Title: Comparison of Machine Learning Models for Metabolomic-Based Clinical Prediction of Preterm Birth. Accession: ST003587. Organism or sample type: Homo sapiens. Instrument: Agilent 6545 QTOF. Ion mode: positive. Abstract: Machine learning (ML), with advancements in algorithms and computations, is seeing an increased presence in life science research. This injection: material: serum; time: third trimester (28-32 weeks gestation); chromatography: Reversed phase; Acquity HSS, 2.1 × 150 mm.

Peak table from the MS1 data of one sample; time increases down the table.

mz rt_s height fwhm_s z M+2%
457.808 606 6.7e2 14 - -
618.245 606 6.7e2 8 - -
534.292 606 1.1e3 5 - -
522.795 606 1.1e3 5 2 -
957.631 606 9.5e2 14 1 -
808.474 606 8.1e2 5 2 -
586.307 607 4.5e3 6 - -
580.290 607 1.8e3 8 1 -
962.591 607 1.3e3 5 1 -
295.642 607 1.1e3 6 1 -
724.458 607 8.9e2 12 - -
595.255 607 8.1e2 7 1 -
771.963 607 6.1e2 3 - -
913.605 607 2.3e3 7 1 -
356.526 607 6.5e2 2 - -
524.298 607 2.6e3 4 2 -
762.977 607 2.1e3 4 2 -
298.144 607 1.5e3 7 - -
297.647 607 1.2e3 7 - -
597.279 607 8.6e2 9 - -
799.979 607 8.1e2 4 2 -
280.171 607 6.5e2 7 2 -
526.301 607 1.1e3 5 2 -
296.145 607 1.0e3 7 2 -
587.310 607 9.2e2 6 - -
269.642 607 6.1e2 6 - -
297.146 608 3.3e3 7 - -
540.318 608 1.9e3 4 2 -
313.670 608 6.9e2 6 - -
292.654 608 2.3e3 7 - -
790.994 608 1.1e3 4 2 -
574.379 609 9.5e2 12 2 -
445.312 609 1.4e3 7 - -
585.872 609 3.8e3 13 - -
583.393 609 1.6e3 13 2 -
870.581 609 1.2e3 11 - -
548.359 609 9.8e2 5 - -
98.984 610 2.3e3 4 - -
312.228 610 1.4e3 4 - -
293.156 610 7.4e2 8 - -
724.958 610 6.3e2 13 - -
298.176 610 1.3e3 5 - -
267.171 610 4.5e3 4 - -
869.579 610 3.1e3 11 - -
864.623 610 5.9e2 11 - -
140.068 611 2.2e3 5 - -
435.293 611 1.2e3 10 2 -
582.892 612 2.4e3 13 - -
561.882 612 7.9e2 11 - -
702.944 612 9.8e2 12 2 -
490.968 612 6.7e2 13 - -
630.476 613 1.2e3 11 1 -
699.965 613 6.6e2 12 - -
443.806 613 3.0e3 11 1 -
349.161 613 7.5e2 4 - -
475.959 613 1.4e3 11 3 -
702.443 614 1.5e3 12 - -
544.336 614 3.0e3 5 1 -
444.307 614 1.5e3 11 2 -
321.241 614 1.3e3 6 1 -
366.299 614 3.0e3 4 1 -
564.360 614 1.7e3 12 - -
552.364 614 1.3e3 12 - -
461.618 614 9.4e2 12 - -
560.879 615 3.2e3 13 2 -
280.654 615 1.8e3 5 2 -
319.223 615 1.7e3 5 1 -
490.634 615 1.0e3 16 - -
443.182 615 7.2e2 12 - -
552.869 615 6.5e2 13 - -
461.283 617 1.4e3 12 - -
554.007 617 6.7e2 11 - -
680.430 617 2.0e3 13 2 -
125.986 617 1.6e3 70 - -
530.856 617 6.8e2 14 - -
677.952 618 1.0e3 12 1 -
243.135 618 8.2e2 5 - -
825.553 618 4.2e3 11 1 -
204.138 618 1.5e3 4 - -
372.273 619 2.4e3 3 1 -
203.598 619 7.8e2 4 - -
421.793 619 2.1e3 11 2 -
413.279 619 9.1e2 9 2 -
345.166 619 8.5e2 5 - -
678.453 619 8.3e2 12 - -
293.207 620 7.8e2 8 - -
539.869 620 7.4e2 12 - -
820.596 620 7.4e2 11 1 -
655.939 620 1.3e3 13 1 -
530.353 620 1.3e3 12 - -
259.631 620 1.0e3 4 2 -
538.866 620 3.9e3 12 2 -
502.288 620 1.6e3 4 1 -
539.667 620 6.9e2 11 - -
665.441 621 8.0e2 3 - -
658.417 621 3.3e3 12 2 -
542.347 621 1.9e3 13 - -
656.440 621 1.0e3 13 - -
621.416 622 1.3e3 4 1 -
438.296 622 3.3e3 4 1 -
